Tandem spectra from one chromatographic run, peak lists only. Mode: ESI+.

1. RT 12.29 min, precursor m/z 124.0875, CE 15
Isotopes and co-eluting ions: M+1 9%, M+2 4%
strong (>30%): 124.089
medium (5-30%): 115.936 113.978 112.891 102.922

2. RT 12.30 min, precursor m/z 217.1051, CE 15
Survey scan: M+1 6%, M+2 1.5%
strong (>30%): 217.107 204.810 190.114 175.099 174.110 174.103 160.097 158.075 158.067 135.093 134.093 117.043 115.056 109.012 108.065 105.040 101.045

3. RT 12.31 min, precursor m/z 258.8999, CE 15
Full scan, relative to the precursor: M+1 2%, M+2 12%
strong (>30%): 229.147 226.072 203.999 203.113 192.030 191.152 190.107 187.215 186.127 168.079 165.110 161.109 161.070 145.073 136.103 133.091 132.078 131.062

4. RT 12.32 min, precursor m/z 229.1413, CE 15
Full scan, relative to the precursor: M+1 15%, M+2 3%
strong (>30%): 216.173 214.100 213.102 187.127 176.106 174.129 173.108 172.090 171.093 160.117 159.104 159.087 158.073 157.091 157.062 144.085 142.085 132.082 120.052 105.046

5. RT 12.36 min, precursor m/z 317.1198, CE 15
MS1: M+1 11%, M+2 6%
strong (>30%): 298.719 277.184 273.989 236.008 227.830 199.169 176.127 167.051 165.180 154.107 130.964

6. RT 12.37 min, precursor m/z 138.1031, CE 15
strong (>30%): 138.104 117.129

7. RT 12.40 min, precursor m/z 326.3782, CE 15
strong (>30%): 326.380 320.067 309.386 292.325 269.781 253.170 214.750 206.796 198.103 186.124 181.929 147.018 144.953 126.024
medium (5-30%): 322.037 308.687 296.322 279.791 266.150 248.931 240.088 211.149 185.117 167.892 152.193 140.006 122.922 112.893

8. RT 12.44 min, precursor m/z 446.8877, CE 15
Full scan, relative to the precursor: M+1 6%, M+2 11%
strong (>30%): 407.136 379.187 323.779 284.067 245.098 242.933 242.924 213.140 211.129 207.074 146.067 133.048 106.950
medium (5-30%): 258.200 234.994

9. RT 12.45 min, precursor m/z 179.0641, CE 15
strong (>30%): 174.214 168.074 135.093 135.013 134.096 127.052 121.078 121.024 118.067 108.125

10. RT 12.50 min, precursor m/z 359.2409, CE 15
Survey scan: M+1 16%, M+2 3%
strong (>30%): 359.240
medium (5-30%): 320.276
weak (<5%): 324.789 305.223 297.099 277.038 268.303 241.050 151.098

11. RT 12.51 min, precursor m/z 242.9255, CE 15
strong (>30%): 236.881 216.131 211.099 210.104 203.086 202.097 201.049 199.124 188.106 187.097 186.131 185.116 173.113 170.098 167.075 165.099 163.015 161.070 160.087 155.058 147.091 145.075 128.058 124.085 107.074 102.085

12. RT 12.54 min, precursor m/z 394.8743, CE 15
strong (>30%): 385.293 382.780 371.912 367.137 364.141 357.676 355.372 337.862 334.234 333.264 314.280 313.928 309.032 300.693 293.009 290.913 278.209 276.899 270.186 260.750 232.858 223.079 220.838 161.070 154.026 140.991 106.007 102.945

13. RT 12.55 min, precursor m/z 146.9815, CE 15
strong (>30%): 132.143 132.086 131.067 131.055 122.045 120.080 105.952 103.956

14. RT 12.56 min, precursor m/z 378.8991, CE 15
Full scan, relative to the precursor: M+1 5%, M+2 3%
strong (>30%): 276.115 242.927 228.272 203.134 201.799 132.904

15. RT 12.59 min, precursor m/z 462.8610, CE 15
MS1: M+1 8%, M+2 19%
strong (>30%): 382.235 362.180 355.159 122.928 122.923 106.950
medium (5-30%): 357.142 292.187 265.058 123.940

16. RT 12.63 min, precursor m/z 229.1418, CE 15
strong (>30%): 213.115 209.925 189.138 189.114 188.117 188.057 174.126 170.157 159.109 154.064 145.075 138.079 135.892

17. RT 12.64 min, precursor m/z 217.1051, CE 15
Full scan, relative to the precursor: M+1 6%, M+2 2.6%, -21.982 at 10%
strong (>30%): 217.106 199.116 189.072 187.097 177.124 176.118 175.101 173.109 146.094 136.088 136.020 134.083
medium (5-30%): 177.113 174.104 148.114 148.087 121.061

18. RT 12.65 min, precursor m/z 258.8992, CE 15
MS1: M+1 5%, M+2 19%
strong (>30%): 248.790 214.108 206.161 199.107 177.106 159.093 145.098 145.089 136.091 134.071 122.073 106.067
medium (5-30%): 241.108 157.085 149.104

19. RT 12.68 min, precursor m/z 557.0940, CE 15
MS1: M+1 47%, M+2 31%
strong (>30%): 557.096 484.559 454.321 415.835 400.907 363.826 351.866 295.326 127.110
medium (5-30%): 547.901 539.994 537.763 487.337 484.437 478.554 475.731 444.684 436.943 410.880 375.259 325.959 308.880 305.019 252.266 252.084 231.084 198.968 103.954

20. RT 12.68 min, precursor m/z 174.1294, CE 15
strong (>30%): 160.085 159.104 158.099 149.110 146.070 145.087 145.076 144.085 133.052 132.080 131.064 122.083 121.077 117.060 107.050

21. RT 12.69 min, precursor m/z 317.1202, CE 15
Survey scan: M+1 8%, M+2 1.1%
strong (>30%): 317.119 305.682 277.165 276.140 272.228 258.165 233.112 218.101 192.979 189.227 160.089 149.146
medium (5-30%): 285.104 205.081 107.084

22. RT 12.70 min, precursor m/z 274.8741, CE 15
strong (>30%): 201.046
medium (5-30%): 243.080 213.820 180.082 176.109 173.051 171.039 164.002 151.098 149.118 142.067 141.073 141.069 136.019 129.073 122.922

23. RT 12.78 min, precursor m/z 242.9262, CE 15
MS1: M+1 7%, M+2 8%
strong (>30%): 237.183 228.111 219.053 218.925 218.777 202.116 201.094 200.116 190.134 186.105 172.109 172.100 171.079 160.098 107.047

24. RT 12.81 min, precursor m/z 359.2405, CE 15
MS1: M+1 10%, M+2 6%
strong (>30%): 359.241
medium (5-30%): 354.731 349.883 346.016 341.113 337.934 326.051 304.891 287.765 283.871 281.810 280.716 279.941 264.960 264.121 263.142 256.946 251.912 240.921 240.761 236.096 225.041 208.774 174.844 155.004 119.896 117.982 106.990

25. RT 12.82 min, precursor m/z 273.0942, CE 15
strong (>30%): 273.093 258.170 249.273 234.146 231.084 181.104 175.985 175.131 175.095 174.099 173.097 167.153 159.092 149.085 144.137 143.075 142.079 119.059 118.067
medium (5-30%): 214.052 207.025 172.111 131.070

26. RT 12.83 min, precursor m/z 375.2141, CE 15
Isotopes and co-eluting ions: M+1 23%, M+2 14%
strong (>30%): 375.219 362.845 347.167 346.140 327.053 292.203 255.236 248.945 235.135 229.291 225.116 224.027 220.099 184.924 159.040

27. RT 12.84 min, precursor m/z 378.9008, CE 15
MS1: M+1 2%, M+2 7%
strong (>30%): 371.009 363.214 334.114 267.046 254.137 250.110 191.027 133.078 118.972 106.954
medium (5-30%): 241.155

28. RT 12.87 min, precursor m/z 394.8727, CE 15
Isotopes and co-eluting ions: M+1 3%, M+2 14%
strong (>30%): 388.997 386.927 357.873 347.664 347.241 331.704 326.081 325.240 311.052 308.978 305.851 305.243 303.688 254.832 253.072 251.299 248.799 237.872 235.047 232.925 232.205 219.268 213.111 201.945 122.924 118.943 118.130 112.939

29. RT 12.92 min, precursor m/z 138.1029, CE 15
strong (>30%): 138.106 136.034

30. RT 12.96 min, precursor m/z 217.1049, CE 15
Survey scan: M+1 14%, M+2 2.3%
strong (>30%): 203.095 191.133 177.137 176.086 175.127 166.067 164.105 164.039 163.095 162.104 159.051 158.094 147.090 146.093 144.080 136.084 135.010 133.078 130.065
medium (5-30%): 151.034 120.057

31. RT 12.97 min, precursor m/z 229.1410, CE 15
strong (>30%): 194.811 174.128 172.089 171.080 157.088 149.083 134.096 124.086 116.998 107.058 104.052 103.056
medium (5-30%): 212.102 203.243 174.099 159.093 148.088 141.038 117.058 107.072

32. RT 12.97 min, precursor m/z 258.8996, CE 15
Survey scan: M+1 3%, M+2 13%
strong (>30%): 241.170 231.244 218.132 199.128 190.123 189.874 185.109 178.107 177.116 174.112 166.093 157.088 157.077 148.114 131.062 121.065 120.082 114.092

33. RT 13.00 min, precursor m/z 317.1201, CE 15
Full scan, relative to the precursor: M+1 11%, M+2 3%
strong (>30%): 317.118 313.793 313.259 306.724 291.170 289.793 283.259 281.015 259.776 186.147 164.091 164.023
medium (5-30%): 314.699 285.124 273.166 268.908 257.206 254.908 242.732 234.247 221.797 218.879 210.909 194.993 143.063 139.113 105.068 101.083

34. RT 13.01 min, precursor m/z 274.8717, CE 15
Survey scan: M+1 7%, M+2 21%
strong (>30%): 262.898 235.000 233.150 219.977 202.085 201.050 176.138 175.105 173.163 163.131 163.025 160.087 158.075 144.896 115.054
medium (5-30%): 267.321 262.134 249.125 246.197 241.156 233.162 217.065 210.127 171.079 171.039 171.033 162.081 128.061

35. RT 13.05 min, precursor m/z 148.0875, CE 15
strong (>30%): 148.089 134.078 133.076
medium (5-30%): 121.086 120.083 111.092

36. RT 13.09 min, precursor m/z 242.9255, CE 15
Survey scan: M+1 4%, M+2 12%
strong (>30%): 227.123 222.931 213.124 159.084 155.169 134.851 128.051 124.088 116.052
medium (5-30%): 237.201 200.122 185.073 184.083 158.119 148.085 147.088 144.056 124.073

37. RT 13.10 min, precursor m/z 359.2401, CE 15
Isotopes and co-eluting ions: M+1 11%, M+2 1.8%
strong (>30%): 359.241
medium (5-30%): 314.061 307.696 265.036
weak (<5%): 344.269 341.792 308.068 270.984 268.308 262.195 205.802 196.903 172.902 149.111 144.077 131.113

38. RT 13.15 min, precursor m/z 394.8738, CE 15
strong (>30%): 393.024 380.334 375.396 368.229 362.209 357.768 355.987 346.846 340.980 339.080 333.699 331.231 331.033 318.110 302.188 301.051 295.875 289.250 281.006 258.156 233.124 219.097 218.163 213.115 175.124 111.045

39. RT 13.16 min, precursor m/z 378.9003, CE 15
strong (>30%): 367.895 339.169 335.202 285.988 249.048 248.136 211.114 195.003 186.105 159.087 149.130 135.092 106.950 105.020

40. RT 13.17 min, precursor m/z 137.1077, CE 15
strong (>30%): 137.112 122.057 120.084 109.012

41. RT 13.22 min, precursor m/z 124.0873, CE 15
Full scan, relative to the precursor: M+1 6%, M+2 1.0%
strong (>30%): 124.088
medium (5-30%): 119.931 115.113 112.136 109.964 109.003 107.025

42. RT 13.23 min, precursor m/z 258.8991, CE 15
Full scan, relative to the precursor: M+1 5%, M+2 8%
strong (>30%): 242.147 221.159 218.115 200.135 196.090 188.106 178.128 167.074 161.892 158.095 150.104 133.833 131.083 130.064 122.926 107.087
medium (5-30%): 200.115 174.124 149.032 134.097

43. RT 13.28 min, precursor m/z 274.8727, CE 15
strong (>30%): 252.166 247.767 244.787 239.884 239.755 231.077 230.157 227.995 215.007 211.038 210.978 210.040 206.075 201.044 200.998 187.114 182.802 181.176 165.913 159.095 157.893 152.952 148.047 145.957 142.074 134.070 115.906 109.976

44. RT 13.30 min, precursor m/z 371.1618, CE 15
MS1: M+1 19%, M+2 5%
strong (>30%): 359.957 332.809 313.155 310.228 310.155 302.016 278.343 254.140 169.914 167.069 151.065 143.087 143.077

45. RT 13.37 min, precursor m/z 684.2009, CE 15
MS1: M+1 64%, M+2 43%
strong (>30%): 430.089 342.017 341.016 281.050 221.086 207.033
medium (5-30%): 684.198 431.089 429.091 429.080 401.982 400.984 357.067 356.072 355.081 355.067 343.013 324.984 266.997 260.893 250.974 242.925 221.078 174.939 147.070 124.924 122.926 119.038

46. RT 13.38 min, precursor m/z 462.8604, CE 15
strong (>30%): 385.292 216.124 122.924 106.952
medium (5-30%): 386.293 385.302 326.000 310.116 304.153 280.002 264.118 249.031 243.144 240.119 230.138 217.131 198.101 178.951 174.938 174.934 163.112 162.066 160.081 140.068 131.061 124.924 124.920 123.942

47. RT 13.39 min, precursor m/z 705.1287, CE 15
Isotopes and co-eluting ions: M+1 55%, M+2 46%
strong (>30%): 705.135 677.440 665.448 639.153 591.460 560.789 546.463 537.270 536.789 477.321 446.872 394.826 389.238 371.162 349.847 343.153 320.775 300.880 265.879 242.926 228.952 185.048 139.915 122.926 106.895
medium (5-30%): 275.874 232.898 129.104

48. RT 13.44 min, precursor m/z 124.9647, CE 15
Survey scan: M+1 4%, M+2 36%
strong (>30%): 116.149 109.967

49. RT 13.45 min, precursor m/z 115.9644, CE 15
strong (>30%): 102.896

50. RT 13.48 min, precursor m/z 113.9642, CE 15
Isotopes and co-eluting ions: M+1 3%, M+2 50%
strong (>30%): 110.389 110.155 105.389 100.280

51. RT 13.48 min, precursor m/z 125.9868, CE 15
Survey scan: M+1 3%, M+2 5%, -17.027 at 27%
strong (>30%): 114.854 111.126 108.074 108.065

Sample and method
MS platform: Waters SYNAPT G2-S
